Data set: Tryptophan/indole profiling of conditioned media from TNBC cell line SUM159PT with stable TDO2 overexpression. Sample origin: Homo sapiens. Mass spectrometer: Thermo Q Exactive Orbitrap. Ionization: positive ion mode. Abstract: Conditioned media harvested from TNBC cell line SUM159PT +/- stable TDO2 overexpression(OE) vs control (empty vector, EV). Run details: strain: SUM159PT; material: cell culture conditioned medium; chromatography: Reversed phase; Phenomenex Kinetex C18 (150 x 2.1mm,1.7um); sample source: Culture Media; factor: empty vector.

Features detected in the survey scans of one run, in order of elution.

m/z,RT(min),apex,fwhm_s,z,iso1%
180.138,1.98,5.5e3,3,-,-
254.211,1.98,4.5e3,3,-,-
187.126,1.98,3.2e3,4,-,-
229.180,1.99,1.3e4,2,-,-
304.299,1.99,8.4e4,3,1,25
272.258,1.99,4.8e4,2,1,20
84.057,1.99,4.7e4,5,-,-
258.279,1.99,2.6e4,4,1,19
191.164,1.99,1.3e4,2,-,-
233.110,1.99,7.1e3,3,-,-
223.063,1.99,6.4e3,2,-,-
839.633,1.99,3.0e3,4,-,-
749.587,1.99,2.6e3,5,-,-
255.206,2.00,5.0e3,3,-,-
282.279,2.00,4.8e3,5,-,-
242.284,2.00,3.9e3,2,-,-
182.154,2.01,7.3e4,2,-,-
279.093,2.01,3.8e4,2,1,18
331.247,2.01,2.2e4,2,-,-
283.238,2.01,1.4e4,3,-,-
256.300,2.01,9.0e3,3,-,-
177.164,2.01,7.7e3,2,-,-
195.174,2.01,7.3e3,2,-,-
353.230,2.01,6.5e3,2,-,-
267.195,2.01,3.6e3,4,-,-
213.185,2.01,2.8e3,4,-,-
192.138,2.02,2.0e4,2,-,-
330.336,2.02,1.8e4,2,-,-
297.290,2.02,1.3e4,3,1,19
298.346,2.02,1.3e4,2,-,-
110.522,2.02,6.6e3,3,-,-
323.183,2.02,4.2e3,3,-,-
90.065,2.02,3.0e3,6,-,-
309.130,2.03,2.7e4,2,-,-
304.175,2.03,2.2e4,2,-,-
305.222,2.03,1.5e4,2,-,-
113.059,2.03,8.8e3,3,-,-
87.510,2.03,6.8e3,5,-,-
301.201,2.03,5.9e3,2,-,-
286.310,2.03,4.2e3,3,-,-
